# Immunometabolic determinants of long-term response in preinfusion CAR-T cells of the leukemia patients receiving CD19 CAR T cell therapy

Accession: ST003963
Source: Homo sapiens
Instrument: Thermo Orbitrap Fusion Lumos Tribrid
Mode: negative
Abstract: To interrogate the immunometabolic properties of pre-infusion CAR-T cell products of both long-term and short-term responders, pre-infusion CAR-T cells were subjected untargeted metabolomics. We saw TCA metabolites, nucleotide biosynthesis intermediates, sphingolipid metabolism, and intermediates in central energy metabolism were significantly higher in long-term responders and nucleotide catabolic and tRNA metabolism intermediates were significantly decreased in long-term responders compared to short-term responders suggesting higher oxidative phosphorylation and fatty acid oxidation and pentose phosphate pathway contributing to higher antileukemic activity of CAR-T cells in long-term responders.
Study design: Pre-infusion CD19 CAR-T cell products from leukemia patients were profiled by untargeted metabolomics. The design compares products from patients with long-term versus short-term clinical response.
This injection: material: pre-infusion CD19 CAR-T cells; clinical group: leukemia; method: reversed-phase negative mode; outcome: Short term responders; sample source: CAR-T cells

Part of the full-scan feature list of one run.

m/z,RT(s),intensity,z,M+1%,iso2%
201.9987,162,4.8e4,-,-,-
440.0414,162,2.8e5,1,14,4
202.0579,162,1.6e5,-,-,-
331.9844,162,1.4e5,1,11,31
471.9788,162,9.1e4,1,23,58
202.4727,162,7.7e4,-,-,-
808.3121,162,7.1e4,-,-,-
353.9665,162,6.8e4,-,-,-
396.9403,162,5.1e4,-,-,-
279.8906,162,5.0e4,-,-,-
462.0235,163,1.6e5,1,33,-
615.0049,163,9.2e4,1,47,13
119.0320,163,1.1e5,-,-,-
295.0014,163,9.9e4,-,-,-
264.0718,163,6.2e4,-,-,-
202.0528,163,5.1e4,-,-,-
189.0320,164,1.7e5,-,-,-
363.9954,164,5.9e4,-,-,-
228.9770,164,4.5e4,-,-,-
202.0931,164,2.7e5,-,-,-
255.9382,164,1.4e5,-,-,-
210.9402,164,1.2e5,-,-,-
202.0995,164,1.1e5,-,-,-
176.9795,164,1.1e5,-,-,-
237.9719,164,1.0e5,-,-,-
201.6856,164,8.2e4,-,-,-
202.0493,164,8.0e4,-,-,-
412.9354,164,6.8e4,-,-,-
206.0214,164,6.3e4,-,-,-
222.9694,164,5.2e4,-,-,-
204.9962,164,5.1e4,-,-,-
263.9715,164,4.7e4,-,-,-
382.8949,165,1.0e5,-,-,-
211.0136,165,5.2e4,-,-,-
257.9351,166,5.0e4,-,-,-
117.0194,166,2.8e5,1,3,-
202.0571,166,1.4e5,-,-,-
118.9270,166,8.1e4,-,-,-
202.1025,166,6.8e4,-,-,-
201.6831,166,6.7e4,-,-,-
188.9132,167,4.7e4,-,-,-
125.8733,170,2.6e5,-,-,-
243.0622,170,5.5e4,-,-,-
209.8335,171,1.8e5,-,-,-
227.8945,171,1.8e5,-,-,-
127.8704,171,1.7e5,-,-,-
173.9264,171,1.6e5,-,-,-
233.9309,171,1.5e5,-,-,-
196.8954,171,6.4e4,-,-,-
261.8510,172,2.1e5,-,-,-
157.8632,172,1.8e5,-,-,-
129.9365,172,1.3e5,-,-,-
285.9088,172,6.9e4,-,-,-
161.8501,172,6.4e4,-,-,-
115.9209,173,2.2e5,1,11,-
135.9022,173,1.7e5,-,-,-
159.8603,173,1.2e5,-,-,-
119.9077,173,7.8e4,-,-,-
102.9489,173,7.5e4,-,-,-
101.9412,173,6.7e4,-,-,-
122.8943,173,6.4e4,-,-,-
163.8977,173,7.4e4,-,-,-
202.4722,173,4.8e4,-,-,-
201.6834,174,6.3e4,-,-,-
111.0201,174,1.0e5,-,-,-
350.8585,175,4.5e4,-,-,-
307.8561,175,1.9e5,-,-,-
144.9236,175,1.6e5,-,-,-
123.9466,175,1.3e5,-,-,-
118.9270,175,1.2e5,-,-,-
202.0579,175,1.1e5,-,-,-
100.9337,175,8.9e4,-,-,-
187.8737,175,5.4e4,-,-,-
136.9100,175,5.1e4,-,-,-
303.9136,175,4.8e4,-,-,-
197.9034,176,1.6e5,-,-,-
192.9292,176,9.0e4,-,-,-
162.8937,176,6.6e4,-,-,-
219.8626,176,6.5e4,-,-,-
179.9365,176,6.1e4,-,-,-
309.8566,177,6.9e4,-,-,-
137.8992,177,5.6e4,-,-,-
209.9268,177,4.5e4,-,-,-
378.7786,177,4.4e4,-,-,-
146.9236,177,7.6e4,-,-,-
320.0625,177,5.7e4,-,-,-
257.9137,178,6.0e4,-,-,-
488.8285,178,5.1e4,-,-,-
302.0518,178,4.9e4,-,-,-
159.8941,178,4.5e4,-,-,-
420.8413,179,1.7e5,-,-,-
239.9031,179,1.3e5,-,-,-
125.8733,179,2.6e5,-,-,-
180.8999,179,8.7e4,-,-,-
342.8250,179,6.1e4,-,-,-
163.8471,179,6.0e4,-,-,-
143.9357,179,4.6e4,-,-,-
252.9163,180,7.3e4,-,-,-
241.8922,181,1.2e5,-,-,-
199.9004,181,5.6e4,-,-,-
118.9270,181,1.1e5,-,-,-
229.8744,181,6.8e4,-,-,-
205.9352,181,5.9e4,-,-,-
231.9318,182,1.0e5,-,-,-
132.9236,182,7.2e4,-,-,-
112.9994,184,2.2e5,1,5,-
164.9573,185,4.7e4,-,-,-
129.0195,185,7.8e4,-,-,-
121.0446,187,1.9e5,-,-,-
202.4758,187,6.5e4,-,-,-
118.9270,190,9.3e4,-,-,-
255.8224,191,4.8e4,-,-,-
202.0994,192,1.1e5,-,-,-
315.0054,192,6.1e4,-,-,-
350.9132,192,5.1e4,-,-,-
114.0926,192,4.6e4,-,-,-
124.0770,193,1.6e5,1,8,-
244.0359,193,1.2e5,-,-,-
447.9275,193,8.9e4,1,15,-
202.4729,193,8.6e4,-,-,-
380.9823,193,8.1e4,-,-,-
306.0363,193,5.2e4,-,-,-
304.9767,193,4.9e4,-,-,-
202.1087,193,4.6e4,-,-,-
142.0876,193,3.1e5,1,7,-
395.1439,193,2.5e5,1,16,-
346.9191,193,2.0e5,1,10,91
168.0669,193,1.5e5,1,12,-
202.0962,193,1.2e5,-,-,-
373.1619,193,1.1e5,1,23,-
275.9733,193,9.0e4,-,-,-
329.0047,193,7.6e4,-,-,-
284.0543,193,6.8e4,-,-,-
271.0550,193,6.7e4,-,-,-
325.9954,193,5.7e4,-,-,-
353.9897,193,5.2e4,-,-,-
187.0757,193,4.7e4,-,-,-
303.0050,193,4.5e4,-,-,-
270.0299,193,4.5e4,-,-,-
320.9711,194,3.5e5,-,-,-
202.0581,194,1.6e5,-,-,-
322.9681,194,1.1e5,-,-,-
356.9248,194,9.4e4,-,-,-
462.0502,194,7.5e4,-,-,-
398.9874,194,7.2e4,-,-,-
268.9999,194,5.5e4,-,-,-
314.9366,194,4.9e4,-,-,-
494.0611,194,4.5e4,-,-,-
201.6833,194,8.4e4,-,-,-
219.8456,194,7.2e4,-,-,-
294.0101,194,4.7e4,-,-,-
202.1025,195,5.6e4,-,-,-
202.1057,195,5.1e4,-,-,-
202.4748,196,5.8e4,-,-,-
129.9365,197,1.1e5,-,-,-
276.0176,201,6.1e4,-,-,-
129.9365,201,1.1e5,-,-,-
125.8733,202,2.3e5,-,-,-
121.0445,203,1.4e5,-,-,-
114.9342,203,1.3e5,-,-,-
125.8733,205,2.2e5,-,-,-
375.8437,207,5.2e4,-,-,-
488.8287,207,5.1e4,-,-,-
202.0577,209,1.3e5,-,-,-
129.9365,209,9.8e4,-,-,-
664.0572,210,7.6e4,1,49,18
633.1271,211,1.0e5,-,-,-
202.0901,213,2.0e5,-,-,-
121.0445,214,1.3e5,-,-,-
201.6856,215,5.8e4,-,-,-
202.0550,216,5.1e4,-,-,-
321.0495,217,7.1e4,1,12,-
371.9012,217,5.0e4,-,-,-
258.9158,218,4.9e4,-,-,-
198.9375,218,2.0e5,-,-,-
235.9443,218,1.0e5,-,-,-
281.9501,218,8.1e4,-,-,-
225.9157,218,7.4e4,-,-,-
215.8868,218,5.2e4,-,-,-
118.9270,219,7.2e4,-,-,-
271.9214,219,5.7e4,-,-,-
253.9551,219,5.1e4,-,-,-
202.0518,219,4.8e4,-,-,-
161.0459,223,1.2e5,-,-,-
118.9269,223,6.6e4,-,-,-
125.8733,224,2.2e5,-,-,-
202.0574,224,9.3e4,-,-,-
118.9269,225,6.3e4,-,-,-
117.0194,226,1.0e5,-,-,-
121.0445,227,1.3e5,-,-,-
202.0580,228,9.8e4,-,-,-
118.9270,229,5.5e4,-,-,-
202.0516,229,4.5e4,-,-,-
125.8733,230,2.3e5,-,-,-
160.8423,230,1.1e5,-,-,-
137.0246,230,4.6e4,-,-,-
162.8393,231,1.1e5,-,-,-
751.2347,232,1.2e5,2,63,-
586.0964,233,2.5e5,1,17,4
994.3142,233,2.1e5,2,87,-
121.0446,233,1.6e5,-,-,-
971.3111,233,1.3e5,2,78,-
312.0954,233,6.7e4,-,-,-
913.2876,233,5.4e4,2,72,-
112.9994,233,2.6e5,-,-,-
282.0846,233,1.4e5,-,-,-
128.0355,233,1.2e5,-,-,-
201.6859,233,7.9e4,-,-,-
118.9270,233,6.2e4,-,-,-
165.1487,234,1.9e5,1,6,-
335.0613,234,1.3e5,1,13,-
411.9964,234,1.2e5,1,34,-
127.0150,234,1.2e5,-,-,-
135.0314,234,6.5e4,-,-,-
116.0355,234,5.9e4,-,-,-
364.1189,234,5.1e4,-,-,-
113.0245,234,4.7e4,-,-,-
601.2481,234,4.6e4,-,-,-
131.0351,235,1.2e5,-,-,-
202.4753,235,6.7e4,-,-,-
400.0799,235,6.1e4,-,-,-
200.0037,236,1.3e5,-,-,-
206.9720,236,5.2e4,-,-,-
202.0612,237,2.2e5,-,-,-
117.0195,237,1.7e5,-,-,-
643.1171,237,8.5e4,1,26,19
462.0673,237,5.8e4,1,21,-
147.0301,237,5.4e4,-,-,-
122.0249,238,1.0e5,1,8,-
202.0547,238,7.3e4,-,-,-
486.2207,238,6.0e4,-,-,-
186.0775,239,1.7e5,-,-,-
808.3118,239,5.1e4,-,-,-
129.0195,240,1.5e5,-,-,-
125.8734,241,2.3e5,-,-,-
180.9737,242,4.9e4,-,-,-
189.0407,243,9.6e4,-,-,-
158.9788,243,6.3e4,-,-,-
174.9563,244,3.0e5,-,-,-
115.9209,244,1.1e5,-,-,-
376.1186,245,1.5e5,1,15,-
125.8734,247,1.9e5,-,-,-
117.0194,247,1.1e5,-,-,-
117.9288,248,1.6e5,-,-,-
202.0994,248,9.8e4,-,-,-
202.0612,248,2.3e5,-,-,-
127.0151,248,1.2e5,-,-,-
378.1346,248,1.0e5,-,-,-
266.0079,249,2.9e5,1,11,-
233.0627,249,2.8e5,1,11,-
131.0352,249,2.5e5,-,-,-
181.0704,249,2.1e5,-,-,-
295.0333,249,1.9e5,1,11,-
247.9978,249,1.8e5,1,11,-
352.0091,249,1.7e5,-,-,-
499.0698,249,1.6e5,1,23,28
506.1618,249,1.5e5,1,33,-
715.2333,249,1.4e5,-,-,-
254.0079,249,1.4e5,-,-,-
472.0860,249,1.4e5,1,27,31
141.9128,249,1.3e5,-,-,-
435.0786,249,1.3e5,1,24,-
319.0137,249,1.2e5,1,14,-
664.1453,249,1.2e5,1,29,-
103.9204,249,1.2e5,-,-,-
498.0627,249,1.1e5,-,-,-
714.2394,249,1.1e5,-,-,-
618.1396,249,1.1e5,1,46,-
548.1568,249,1.1e5,-,-,-
251.9923,249,1.1e5,1,15,-
384.0695,249,1.1e5,1,36,-
148.0488,249,1.1e5,-,-,-
420.0464,249,1.1e5,-,-,-
586.1287,249,9.8e4,1,28,36
173.0458,249,9.6e4,-,-,-
594.1624,249,9.5e4,-,-,-
300.9769,249,9.0e4,-,-,-
265.0001,249,9.0e4,-,-,-
127.0402,249,8.7e4,-,-,-
567.2037,249,8.5e4,1,28,-
255.9792,249,8.3e4,-,-,-
549.1493,249,8.2e4,-,-,-
421.0533,249,8.1e4,-,-,-
197.0660,249,8.0e4,-,-,-
175.0616,249,7.9e4,-,-,-
595.1558,249,7.8e4,-,-,-
439.0908,249,7.5e4,1,24,-
189.9920,249,7.5e4,-,-,-
428.0797,249,7.3e4,-,-,-
353.1399,249,7.2e4,-,-,-
613.1476,249,7.2e4,1,37,-
279.0557,249,6.9e4,-,-,-
502.0057,249,6.7e4,1,29,-
482.0464,249,6.7e4,-,-,-
429.0870,249,6.7e4,-,-,-
144.9920,249,6.6e4,-,-,-
143.0353,249,6.5e4,-,-,-
355.1161,249,6.2e4,-,-,-
202.1026,249,6.1e4,-,-,-
237.0051,249,5.8e4,-,-,-
447.1271,249,5.7e4,-,-,-
187.0616,249,5.7e4,-,-,-
215.0754,249,5.4e4,-,-,-
544.0680,249,5.3e4,1,32,-
147.0666,249,5.3e4,-,-,-
106.9438,249,4.9e4,-,-,-
567.0570,249,4.8e4,-,-,-
378.9932,249,4.8e4,-,-,-
423.0530,249,4.8e4,-,-,-
202.0487,249,4.7e4,-,-,-
399.1327,249,4.7e4,-,-,-
686.1273,249,4.6e4,1,66,-
592.1632,249,4.4e4,-,-,-
221.0102,249,4.4e4,-,-,-
566.0499,249,4.4e4,-,-,-
309.9980,251,2.6e5,-,-,-
202.0578,251,1.4e5,-,-,-
356.0037,251,6.0e4,-,-,-
313.0064,251,5.2e4,-,-,-
201.3522,251,4.5e4,-,-,-
146.9661,251,1.3e5,-,-,-
122.0249,251,9.4e4,1,11,-
117.0559,251,4.7e4,-,-,-
202.0522,252,5.9e4,-,-,-
115.9209,253,1.3e5,-,-,-
126.9052,254,1.2e5,-,-,-
225.8975,254,2.2e5,-,-,-
121.0446,254,1.1e5,-,-,-
135.9022,254,6.5e4,-,-,-
239.9032,254,5.3e4,-,-,-
215.8686,255,3.4e5,-,-,-
190.9289,255,3.3e5,1,3,10
146.9389,255,2.1e5,-,-,-
217.8657,255,2.1e5,-,-,-
218.1035,255,1.5e5,-,-,-
125.8734,255,1.3e5,-,-,-
127.8705,255,8.7e4,-,-,-
198.9377,255,8.6e4,-,-,-
160.8424,255,7.5e4,-,-,-
227.8945,255,7.1e4,-,-,-
233.9310,255,7.0e4,-,-,-
307.8564,255,6.8e4,-,-,-
197.9036,255,5.6e4,-,-,-
129.9366,255,5.1e4,-,-,-
157.8634,256,9.2e4,-,-,-
352.8541,256,8.4e4,1,10,-
159.8604,256,5.6e4,-,-,-
195.8119,257,3.3e5,-,-,-
205.8391,257,3.0e5,-,-,-
207.8364,257,3.0e5,-,-,-
199.8065,257,2.0e5,-,-,-
209.8336,257,9.0e4,-,-,-
162.8395,257,7.1e4,-,-,-
202.0899,258,2.1e5,-,-,-
126.9052,258,1.5e5,-,-,-
420.8416,259,5.1e4,-,-,-
121.0446,261,1.3e5,-,-,-
128.0355,261,1.0e5,-,-,-
117.0195,261,9.9e4,-,-,-
111.0202,261,8.3e4,-,-,-
116.0355,261,5.5e4,-,-,-
127.0151,262,1.2e5,-,-,-
111.0202,263,8.6e4,-,-,-
127.0151,265,1.2e5,-,-,-
111.0202,265,8.9e4,-,-,-
126.9052,267,2.8e5,-,-,-
121.0445,267,1.1e5,-,-,-
116.0354,268,5.3e4,-,-,-
167.0658,269,3.0e5,-,-,-
277.9327,269,2.5e5,-,-,-
357.0682,269,2.2e5,-,-,-
325.1308,269,2.1e5,-,-,-
347.1129,269,2.0e5,-,-,-
269.9700,269,1.6e5,-,-,-
530.1204,269,1.5e5,-,-,-
233.9933,269,1.4e5,-,-,-
165.0501,269,1.2e5,-,-,-
315.9065,269,1.2e5,-,-,-
355.0571,269,8.7e4,-,-,-
136.0519,269,8.2e4,-,-,-
808.3120,269,6.3e4,-,-,-
195.0611,269,5.4e4,-,-,-
172.0496,269,4.6e4,-,-,-
285.9646,269,4.6e4,-,-,-
354.0653,269,4.5e4,-,-,-
202.0901,269,2.4e5,-,-,-
120.0569,269,2.0e5,-,-,-
202.0963,269,1.3e5,-,-,-
219.0581,269,1.2e5,-,-,-
341.0959,269,1.1e5,-,-,-
379.0502,269,9.7e4,-,-,-
133.0603,269,8.0e4,-,-,-
552.1026,269,7.7e4,1,28,-
359.0688,269,7.0e4,-,-,-
201.9988,269,6.4e4,-,-,-
105.0743,269,6.2e4,-,-,-
201.6855,269,6.2e4,-,-,-
392.0374,269,6.0e4,-,-,-
150.8164,269,5.9e4,-,-,-
369.0947,269,5.8e4,-,-,-
